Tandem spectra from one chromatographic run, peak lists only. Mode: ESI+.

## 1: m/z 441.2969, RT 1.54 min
```
> 117.9836 ... 18
> 145.0987 ... 17
> 157.0826 ... 116
> 158.9651 ... 19
> 164.9245 ... 18
> 185.0778 ... 34
> 185.1672 ... 36
> 185.9590 ... 18
> 214.0916 ... 18
> 227.0999 ... 20
> 230.1137 ... 240
> 231.1116 ... 21
> 236.9093 ... 31
> 244.1289 ... 18
> 267.1070 ... 20
> 290.9187 ... 18
> 315.1572 ... 108
> 441.2977 ... 999
```

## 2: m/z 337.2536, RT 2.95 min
```
> 98.0565 ... 540
> 99.0061 ... 280
> 112.0845 ... 777
> 115.0853 ... 333
> 139.0943 ... 290
> 157.1073 ... 941
> 183.1482 ... 294
> 195.1297 ... 333
> 196.8933 ... 285
> 225.1730 ... 372
> 242.1990 ... 979
> 249.8994 ... 314
> 253.1651 ... 396
> 254.1608 ... 434
> 270.1920 ... 579
> 306.2221 ... 246
> 331.9150 ... 348
> 337.2542 ... 999
```

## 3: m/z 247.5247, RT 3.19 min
```
> 98.0589 ... 148
> 112.0859 ... 645
> 113.0689 ... 156
> 114.1008 ... 209
> 115.0853 ... 361
> 120.0791 ... 634
> 130.0637 ... 999
> 139.0969 ... 181
> 140.0799 ... 170
> 154.0741 ... 148
> 157.1073 ... 279
> 181.0966 ... 176
> 199.1803 ... 943
> 200.1827 ... 151
> 201.1590 ... 151
> 228.1804 ... 565
> 245.1290 ... 773
> 245.2082 ... 316
```

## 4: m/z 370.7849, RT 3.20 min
```
> 112.0854 ... 165
> 113.0701 ... 95
> 130.0639 ... 115
> 139.0979 ... 100
> 140.0800 ... 112
> 157.1085 ... 181
> 181.0951 ... 84
> 199.1814 ... 204
> 228.1795 ... 100
> 251.1599 ... 104
> 253.1650 ... 155
> 255.0785 ... 109
> 271.1870 ... 103
> 306.2256 ... 97
> 326.7266 ... 112
> 341.2619 ... 192
> 367.2604 ... 92
> 370.7840 ... 999
```

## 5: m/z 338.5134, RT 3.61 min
```
> 102.0527 ... 45
> 104.0493 ... 45
> 110.0694 ... 999
> 111.0723 ... 73
> 120.0792 ... 87
> 128.0676 ... 42
> 129.1015 ... 151
> 130.0854 ... 161
> 139.1216 ... 43
> 147.1111 ... 110
> 167.1183 ... 56
> 181.1313 ... 52
> 217.1339 ... 46
> 226.1300 ... 41
> 226.1558 ... 47
> 244.1643 ... 237
> 245.1697 ... 61
> 266.1579 ... 58
```

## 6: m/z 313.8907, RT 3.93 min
```
> 102.0521 ... 20
> 104.0504 ... 76
> 112.0847 ... 28
> 116.0697 ... 30
> 129.1015 ... 39
> 147.1107 ... 20
> 157.1073 ... 26
> 175.1178 ... 42
> 197.1289 ... 27
> 201.1223 ... 39
> 217.1315 ... 29
> 242.1977 ... 29
> 244.1645 ... 58
> 270.1909 ... 42
> 271.1922 ... 22
> 294.2092 ... 22
> 308.2166 ... 74
> 313.8907 ... 999
```

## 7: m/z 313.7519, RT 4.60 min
```
> 114.0896 ... 999
> 115.0928 ... 94
> 124.0748 ... 36
> 142.0849 ... 995
> 143.0883 ... 93
> 150.1284 ... 81
> 171.1484 ... 65
> 185.1646 ... 240
> 186.1679 ... 35
> 188.1754 ... 336
> 196.1330 ... 109
> 213.1595 ... 511
> 214.1631 ... 72
> 220.1672 ... 62
> 227.1750 ... 64
> 301.2596 ... 125
> 302.2620 ... 37
> 313.7519 ... 165
```

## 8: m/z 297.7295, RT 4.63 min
```
> 95.0832 ... 663
> 97.0986 ... 212
> 107.0830 ... 160
> 109.0997 ... 230
> 110.0698 ... 775
> 120.0799 ... 162
> 123.1159 ... 259
> 124.0741 ... 999
> 142.0854 ... 356
> 158.1536 ... 161
> 211.1018 ... 163
> 226.8924 ... 154
> 227.2269 ... 252
> 245.1277 ... 893
> 247.2426 ... 198
> 257.2476 ... 374
> 289.1420 ... 157
> 295.3184 ... 173
```

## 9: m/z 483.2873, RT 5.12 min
```
> 169.1330 ... 21
> 183.1486 ... 82
> 211.1439 ... 111
> 215.1386 ... 999
> 216.1422 ... 109
> 308.1964 ... 49
> 316.1856 ... 77
> 316.6922 ... 21
> 367.2169 ... 32
> 376.2207 ... 31
> 409.2444 ... 25
> 417.7402 ... 71
> 418.2396 ... 22
> 421.2798 ... 22
> 424.7453 ... 25
> 474.2833 ... 54
> 474.7800 ... 42
> 483.2874 ... 44
```

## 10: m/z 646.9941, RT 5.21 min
```
> 120.0790 ... 117
> 234.1082 ... 80
> 323.1707 ... 275
> 331.1602 ... 226
> 341.1819 ... 199
> 419.7188 ... 240
> 420.2227 ... 146
> 428.2137 ... 999
> 429.2174 ... 200
> 504.2623 ... 92
> 607.8278 ... 79
> 611.6501 ... 191
> 611.9794 ... 186
> 616.8314 ... 246
> 617.3326 ... 118
> 640.9930 ... 108
> 641.3246 ... 83
> 646.9989 ... 615
```

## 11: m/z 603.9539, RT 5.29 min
```
> 116.0690 ... 33
> 129.0999 ... 88
> 183.1496 ... 72
> 211.1436 ... 86
> 230.1149 ... 41
> 244.1279 ... 35
> 245.1289 ... 49
> 277.1646 ... 93
> 279.1354 ... 158
> 300.1913 ... 54
> 326.2033 ... 64
> 419.7190 ... 113
> 420.2113 ... 34
> 449.3395 ... 55
> 500.2369 ... 38
> 601.3385 ... 40
> 602.3627 ... 196
> 603.9535 ... 999
```

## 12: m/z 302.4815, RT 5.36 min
```
> 95.0839 ... 90
> 97.0990 ... 28
> 101.1055 ... 70
> 109.0992 ... 32
> 129.1009 ... 999
> 130.1037 ... 69
> 195.1489 ... 30
> 205.1331 ... 36
> 222.1597 ... 38
> 228.1385 ... 27
> 240.1707 ... 44
> 246.9304 ... 38
> 257.1978 ... 166
> 294.2191 ... 30
> 299.7318 ... 208
> 299.8962 ... 31
> 299.9836 ... 71
> 300.2309 ... 36
```

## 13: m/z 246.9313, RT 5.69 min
```
> 95.0838 ... 104
> 101.1055 ... 62
> 111.0900 ... 35
> 112.0740 ... 36
> 113.1055 ... 34
> 129.1010 ... 999
> 130.1044 ... 91
> 139.0845 ... 38
> 195.1486 ... 50
> 205.1342 ... 57
> 222.1599 ... 65
> 233.9156 ... 50
> 238.1719 ... 86
> 238.9207 ... 49
> 240.1709 ... 99
> 242.9257 ... 303
> 243.1763 ... 153
> 246.9317 ... 979
```

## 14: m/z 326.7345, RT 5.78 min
```
> 95.0848 ... 132
> 96.0795 ... 93
> 100.0740 ... 64
> 105.0676 ... 76
> 114.0880 ... 71
> 116.0663 ... 97
> 120.0794 ... 171
> 124.0738 ... 243
> 129.1007 ... 701
> 130.1050 ... 107
> 199.1075 ... 122
> 217.0984 ... 86
> 235.1046 ... 73
> 253.1670 ... 74
> 261.1555 ... 84
> 304.2209 ... 69
> 313.2286 ... 60
> 326.7351 ... 999
```

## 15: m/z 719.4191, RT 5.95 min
```
> 158.0808 ... 77
> 232.1328 ... 89
> 250.1433 ... 307
> 251.1468 ... 41
> 407.2174 ... 999
> 408.2207 ... 227
> 409.2236 ... 31
```

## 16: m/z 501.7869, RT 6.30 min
```
> 116.0694 ... 108
> 136.0745 ... 321
> 155.0803 ... 178
> 185.1641 ... 520
> 213.1596 ... 608
> 217.1337 ... 123
> 229.1550 ... 999
> 230.1575 ... 117
> 244.1265 ... 130
> 245.1297 ... 171
> 286.1744 ... 130
> 376.2238 ... 129
> 383.2287 ... 714
> 384.2320 ... 124
> 399.2029 ... 231
> 400.2099 ... 83
> 436.2382 ... 121
> 501.7888 ... 118
```

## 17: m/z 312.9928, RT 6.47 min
```
> 95.0838 ... 195
> 97.0991 ... 81
> 100.0738 ... 71
> 101.1044 ... 63
> 109.0992 ... 67
> 123.1151 ... 44
> 129.1009 ... 999
> 130.1033 ... 79
> 139.0849 ... 48
> 165.1025 ... 63
> 212.1743 ... 49
> 257.1960 ... 119
> 267.0945 ... 66
> 284.9629 ... 39
> 294.2186 ... 56
> 309.9926 ... 346
> 310.2443 ... 433
> 310.7462 ... 44
```

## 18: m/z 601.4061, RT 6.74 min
```
> 102.0893 ... 162
> 129.1007 ... 37
> 140.0679 ... 45
> 185.1641 ... 65
> 201.1594 ... 389
> 202.1621 ... 66
> 213.1592 ... 66
> 229.1543 ... 363
> 230.1563 ... 41
> 244.1647 ... 45
> 326.2433 ... 300
> 327.2474 ... 72
> 342.2384 ... 999
> 343.2420 ... 167
> 441.3040 ... 40
> 597.7942 ... 70
> 598.3016 ... 73
> 601.4023 ... 47
```

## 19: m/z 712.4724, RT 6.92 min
```
> 142.0850 ... 37
> 185.1647 ... 59
> 196.1330 ... 115
> 213.1593 ... 141
> 227.1745 ... 29
> 326.2434 ... 999
> 327.2463 ... 185
> 328.2489 ... 23
> 439.3274 ... 896
> 440.3310 ... 235
> 441.3326 ... 34
> 712.4750 ... 23
```

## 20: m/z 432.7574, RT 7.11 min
```
> 129.1003 ... 48
> 140.0689 ... 27
> 157.1299 ... 22
> 170.0820 ... 24
> 227.1193 ... 21
> 229.1551 ... 27
> 283.1047 ... 18
> 284.1989 ... 18
> 294.1636 ... 23
> 299.8224 ... 17
> 380.1624 ... 21
> 402.9732 ... 20
> 403.3056 ... 36
> 403.9777 ... 35
> 404.3136 ... 16
> 410.2438 ... 19
> 416.9722 ... 17
> 432.7567 ... 999
```

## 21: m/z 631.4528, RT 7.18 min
```
> 109.0987 ... 57
> 116.0681 ... 52
> 129.1012 ... 66
> 133.0846 ... 103
> 157.1331 ... 146
> 177.1101 ... 63
> 185.1271 ... 145
> 196.1339 ... 95
> 215.1384 ... 80
> 227.1739 ... 106
> 229.1493 ... 53
> 230.1103 ... 52
> 298.2119 ... 999
> 299.2163 ... 150
> 326.2434 ... 55
> 340.2611 ... 300
> 411.2960 ... 860
> 412.2983 ... 209
```

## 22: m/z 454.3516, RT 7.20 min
```
> 129.1014 ... 77
> 380.2871 ... 31
> 411.3029 ... 24
> 432.2229 ... 28
> 439.6779 ... 99
> 440.0103 ... 70
> 443.6705 ... 50
> 444.0109 ... 32
> 444.3463 ... 48
> 448.3477 ... 25
> 448.6776 ... 27
> 450.2314 ... 70
> 450.3506 ... 336
> 450.6851 ... 361
> 451.0204 ... 197
> 451.2386 ... 26
> 451.3527 ... 62
> 454.3518 ... 999
```

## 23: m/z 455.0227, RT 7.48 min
```
> 95.0832 ... 14
> 129.1013 ... 26
> 374.2813 ... 13
> 380.2841 ... 23
> 393.2942 ... 16
> 403.9851 ... 9
> 444.3476 ... 78
> 444.6814 ... 54
> 445.0172 ... 21
> 448.3477 ... 56
> 448.6847 ... 22
> 449.0175 ... 29
> 449.3498 ... 28
> 449.6875 ... 25
> 450.0135 ... 8
> 453.0184 ... 15
> 453.3527 ... 32
> 455.0232 ... 999
```

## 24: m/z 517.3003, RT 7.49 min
```
> 102.0644 ... 136
> 104.0530 ... 118
> 120.0789 ... 999
> 129.1011 ... 397
> 133.0846 ... 149
> 140.1068 ... 135
> 157.1341 ... 147
> 168.1019 ... 335
> 203.1389 ... 538
> 233.1649 ... 384
> 261.1613 ... 297
> 269.1649 ... 109
> 287.1725 ... 306
> 315.1692 ... 214
> 350.2026 ... 200
> 428.2506 ... 110
> 514.4106 ... 160
> 517.3013 ... 111
```

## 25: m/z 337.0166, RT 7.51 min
```
> 95.0836 ... 307
> 97.0990 ... 64
> 109.0999 ... 73
> 129.1009 ... 999
> 155.1419 ... 143
> 216.1346 ... 65
> 257.1964 ... 164
> 295.2239 ... 132
> 323.2312 ... 361
> 328.9068 ... 151
> 329.2413 ... 118
> 333.7635 ... 88
> 337.0164 ... 968
```

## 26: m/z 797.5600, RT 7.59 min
```
> 142.0860 ... 24
> 185.1654 ... 44
> 196.1332 ... 122
> 213.1593 ... 118
> 312.2263 ... 29
> 326.2428 ... 999
> 327.2482 ... 195
> 328.2504 ... 29
> 340.2585 ... 27
> 425.3124 ... 32
> 439.3276 ... 874
> 440.3309 ... 252
> 441.3382 ... 27
> 538.3974 ... 65
> 797.5657 ... 60
```

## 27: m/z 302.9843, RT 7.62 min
```
> 95.0835 ... 999
> 101.1046 ... 223
> 103.0743 ... 208
> 105.0683 ... 340
> 113.0565 ... 288
> 120.0773 ... 269
> 129.1011 ... 821
> 130.0640 ... 431
> 130.1031 ... 246
> 131.0677 ... 223
> 135.1143 ... 435
> 187.1163 ... 246
> 212.1792 ... 223
> 228.1385 ... 307
> 276.9553 ... 284
> 283.2075 ... 337
> 299.0568 ... 617
> 302.9871 ... 254
```

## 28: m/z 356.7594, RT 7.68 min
```
> 114.0896 ... 61
> 142.0847 ... 55
> 144.0795 ... 999
> 145.0830 ... 96
> 157.1368 ... 77
> 161.1072 ... 303
> 162.1104 ... 28
> 196.1328 ... 220
> 197.1354 ... 26
> 199.1799 ... 91
> 227.1750 ... 318
> 228.1782 ... 25
> 260.1754 ... 491
> 261.1787 ... 68
> 326.2440 ... 37
> 340.2591 ... 585
> 341.2622 ... 106
```

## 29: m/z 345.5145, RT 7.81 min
```
> 95.0836 ... 128
> 109.0997 ... 52
> 129.1006 ... 633
> 130.1042 ... 56
> 216.1338 ... 45
> 257.1965 ... 49
> 298.7285 ... 253
> 298.9785 ... 191
> 299.2300 ... 45
> 317.8906 ... 85
> 323.2308 ... 488
> 323.8995 ... 109
> 328.9062 ... 73
> 332.7612 ... 50
> 337.0167 ... 999
> 337.2670 ... 820
> 337.7694 ... 70
> 340.2604 ... 44
```

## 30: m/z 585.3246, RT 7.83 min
```
> 129.1004 ... 110
> 141.0650 ... 98
> 157.1330 ... 852
> 171.1125 ... 298
> 185.1283 ... 758
> 213.1592 ... 176
> 214.1179 ... 121
> 239.1759 ... 110
> 256.1657 ... 119
> 268.1654 ... 205
> 284.1963 ... 808
> 285.2002 ... 127
> 326.2431 ... 144
> 355.2336 ... 376
> 356.2384 ... 101
> 468.3188 ... 170
> 567.3839 ... 166
> 585.3250 ... 999
```

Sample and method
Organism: Xenorhabdus
Instrument: impact
Preparation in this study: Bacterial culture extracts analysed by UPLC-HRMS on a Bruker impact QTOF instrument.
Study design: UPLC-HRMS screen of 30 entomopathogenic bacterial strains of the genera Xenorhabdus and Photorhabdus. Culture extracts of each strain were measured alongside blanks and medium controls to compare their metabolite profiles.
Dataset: Xenorhabdus Photorhabdus GoetheUni
Accession: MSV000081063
